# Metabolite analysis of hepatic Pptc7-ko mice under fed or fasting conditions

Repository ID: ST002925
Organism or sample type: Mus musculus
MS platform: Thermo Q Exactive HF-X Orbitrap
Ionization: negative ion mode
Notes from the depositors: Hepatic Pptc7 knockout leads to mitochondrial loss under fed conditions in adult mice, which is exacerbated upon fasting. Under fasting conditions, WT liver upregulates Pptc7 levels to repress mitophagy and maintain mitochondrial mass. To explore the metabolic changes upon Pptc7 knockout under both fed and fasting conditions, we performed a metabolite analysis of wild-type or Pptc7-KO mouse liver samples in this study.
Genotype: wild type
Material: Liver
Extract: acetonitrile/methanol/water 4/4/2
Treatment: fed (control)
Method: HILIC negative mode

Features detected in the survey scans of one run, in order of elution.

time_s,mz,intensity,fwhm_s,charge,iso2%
488,636.3504,1.6e6,3,1,-
488,130.9913,6.5e5,11,-,-
489,158.9384,1.4e6,12,-,-
489,552.3314,1.3e6,4,1,-
489,478.2943,7.3e5,3,-,-
490,98.9481,9.5e5,6,-,-
490,155.8735,4.6e6,29,-,-
490,216.8302,1.1e6,29,-,-
490,201.1129,8.5e5,6,-,-
491,140.9845,7.2e5,3,-,-
492,147.0444,1.6e6,7,1,-
492,246.0748,2.9e6,6,1,-
492,214.8324,2.8e6,36,1,-
492,322.0611,9.0e5,6,1,-
492,290.9453,8.9e5,11,-,-
493,212.8345,2.4e6,39,-,-
493,205.8669,1.1e6,14,-,-
493,256.0196,6.5e5,33,-,-
493,157.8713,2.4e6,37,-,-
493,140.9078,1.8e6,9,-,-
493,88.9691,1.1e6,8,-,-
493,146.8499,9.7e5,9,-,-
493,174.0014,8.5e5,16,-,-
494,135.9702,1.9e6,10,-,-
494,148.9059,1.6e6,6,-,-
494,130.0502,8.6e5,11,-,-
495,116.9336,4.2e6,30,-,-
495,110.9749,1.7e6,4,-,-
495,103.0392,1.1e6,14,-,-
495,98.9482,1.1e6,43,-,-
496,80.9642,4.4e6,3,-,-
496,167.9311,1.7e6,55,-,-
496,203.8686,1.2e6,21,-,-
496,85.0034,1.2e6,4,-,-
496,524.2996,7.3e5,3,1,-
497,146.9077,3.8e6,34,-,-
497,147.9458,1.3e6,12,-,-
497,141.1232,1.1e6,7,-,-
498,73.0285,1.1e6,18,-,-
498,140.9858,9.7e5,7,-,-
498,117.0184,9.2e5,6,-,-
498,148.9058,1.4e6,4,-,-
499,126.9043,6.8e5,17,-,-
501,99.0078,2.3e6,7,-,-
503,288.0768,3.2e6,5,1,-
503,129.0185,1.9e6,5,-,-
503,210.9313,1.1e6,9,-,-
503,215.0647,9.7e5,5,-,-
503,188.0455,9.1e5,4,-,-
503,130.9564,8.2e5,7,-,-
503,187.0971,7.1e5,4,-,-
503,359.1502,6.6e5,3,-,-
503,208.9343,2.7e6,9,-,-
503,226.0750,1.5e6,4,-,-
503,283.1641,8.7e5,4,-,-
503,272.0993,7.1e5,5,1,17
503,370.0797,7.0e5,5,-,-
504,124.0065,9.9e5,7,-,-
504,129.0185,1.8e6,3,1,-
504,135.9702,1.6e6,21,-,-
505,79.9564,2.4e6,3,-,-
505,119.9461,1.5e6,13,-,-
505,111.9463,1.0e6,3,-,-
505,88.9691,8.3e5,11,-,-
505,141.0463,7.1e5,10,-,-
506,313.9312,2.2e6,58,-,-
506,124.0008,1.0e6,53,-,-
507,141.1232,1.2e6,4,-,-
508,129.0186,1.5e6,22,-,-
508,120.0375,1.5e6,58,-,-
508,148.9058,1.4e6,8,-,-
509,124.0065,8.5e5,4,-,-
510,140.9854,9.5e5,8,-,-
511,116.0246,2.0e6,8,-,-
511,91.0292,1.4e6,69,1,-
511,218.1032,7.0e5,4,1,-
512,594.2422,2.9e6,3,1,9
512,285.0858,1.5e6,4,1,-
512,116.0497,1.2e6,4,-,-
512,136.9904,9.3e5,42,-,-
512,99.0079,1.9e6,5,-,-
512,297.6154,6.6e5,3,2,-
513,282.0845,3.8e6,5,1,-
513,148.9058,1.3e6,4,-,-
513,124.0065,1.2e6,4,-,-
514,141.0477,7.4e5,10,-,-
515,127.8965,2.3e6,12,-,-
515,90.0268,1.3e6,8,-,-
515,85.0034,1.2e6,18,-,-
516,212.0901,4.1e6,6,1,-
516,288.0768,2.1e6,5,1,-
516,253.0314,1.9e6,8,-,-
516,370.0798,6.5e5,5,-,-
517,99.0079,1.5e6,5,-,-
517,120.0375,1.3e6,8,-,-
518,148.9694,1.1e6,55,-,-
518,317.9768,1.0e6,31,-,-
518,218.9581,7.9e5,27,-,-
518,236.9711,6.6e5,37,-,-
521,116.9336,2.0e6,4,-,-
521,124.0065,9.8e5,4,-,-
521,141.0463,9.1e5,10,-,-
521,234.9757,1.8e6,57,-,-
521,148.9058,1.0e6,6,-,-
521,202.9870,7.0e5,18,-,-
522,79.9564,1.3e6,5,-,-
522,147.9622,6.7e5,55,-,-
523,127.0005,2.8e6,36,1,-
525,119.9461,1.3e6,2,-,-
527,223.0198,5.5e6,62,-,-
527,140.9077,3.2e6,13,-,-
527,120.0375,1.6e6,15,-,-
527,127.8965,1.5e6,16,-,-
527,146.8498,1.4e6,25,-,-
527,119.9461,1.3e6,4,-,-
527,141.1269,1.2e6,6,-,-
527,216.7957,8.8e5,33,-,-
528,127.0010,1.4e6,3,-,-
529,116.9716,9.1e5,4,-,-
530,374.9925,2.5e6,55,-,-
530,143.0204,1.4e6,50,-,-
530,184.0097,6.6e5,53,-,-
530,143.9907,3.2e6,62,-,-
530,283.0289,2.2e6,52,1,-
530,116.0246,1.9e6,20,-,-
530,305.0232,1.5e6,36,-,-
530,359.0150,1.5e6,53,1,-
530,99.0079,1.4e6,8,-,-
530,111.0079,1.1e6,5,-,-
530,456.9958,8.6e5,34,1,-
531,124.0065,1.4e6,4,-,-
531,111.9463,1.1e6,4,-,-
531,381.0096,1.5e6,34,-,-
532,230.0467,1.3e6,6,1,-
532,306.0337,6.7e5,6,-,-
532,79.9564,1.9e6,4,-,-
532,99.0078,1.4e6,6,-,-
532,129.0186,1.4e6,10,1,-
532,135.9702,1.3e6,23,-,-
532,119.9462,1.1e6,14,-,-
532,140.9842,6.5e5,4,-,-
533,84.9503,1.3e6,20,-,-
535,181.0713,2.0e6,13,1,-
535,140.9077,2.7e6,19,-,-
535,141.1233,1.9e6,27,-,-
535,140.9856,1.0e6,7,-,-
535,147.0791,7.9e5,21,-,-
535,118.9500,6.7e5,34,-,-
536,79.9564,2.9e6,2,-,-
536,124.0065,2.1e6,3,-,-
536,111.9463,1.1e6,6,-,-
536,245.0435,6.7e5,12,-,-
537,272.0625,1.5e6,12,1,-
537,85.0034,1.0e6,17,-,-
540,139.9839,3.0e6,4,-,-
541,75.0078,2.6e6,7,-,-
542,99.0079,1.4e6,6,-,-
543,143.0204,1.4e6,16,-,-
543,219.0069,7.6e5,60,-,-
543,148.9058,7.1e5,4,-,-
543,79.9564,3.2e6,3,-,-
543,202.0258,2.2e6,58,-,-
543,124.0065,1.5e6,3,-,-
543,111.9463,1.3e6,3,-,-
544,116.0345,1.4e6,5,-,-
544,174.9919,1.2e6,70,-,-
545,220.9957,1.4e6,63,-,-
545,112.9848,2.3e6,24,-,-
546,130.0865,2.0e6,10,-,-
546,148.9059,6.7e5,6,-,-
547,203.0228,2.7e6,59,-,-
547,79.9564,3.3e6,2,-,-
547,124.0065,1.4e6,2,-,-
548,146.0815,8.5e5,5,-,-
551,116.0345,1.4e6,4,-,-
551,114.9354,1.2e6,5,-,-
552,79.9564,4.2e6,4,-,-
552,124.0065,2.7e6,2,-,-
552,111.9463,1.4e6,3,-,-
552,108.9956,7.9e5,3,-,-
552,167.0125,7.4e5,3,-,-
553,90.0268,1.7e6,21,-,-
553,239.0960,9.9e5,11,-,-
554,255.0723,1.1e6,6,1,-
554,258.0834,8.2e5,5,-,-
555,296.1352,5.7e6,4,1,-
555,274.0611,1.8e6,6,1,-
555,217.0825,1.4e6,3,-,-
555,198.0744,1.3e6,7,1,-
555,176.0923,2.4e6,5,1,-
555,269.0880,1.6e6,15,-,-
555,360.0718,7.2e5,7,-,-
556,240.0806,4.3e6,14,-,-
556,95.0129,2.3e6,7,-,-
556,83.0129,1.3e6,10,-,-
557,152.9952,2.4e6,3,-,-
557,165.0333,1.4e6,6,-,-
558,97.0286,7.9e5,15,-,-
558,367.1054,2.4e6,10,1,-
558,90.0268,1.5e6,21,-,-
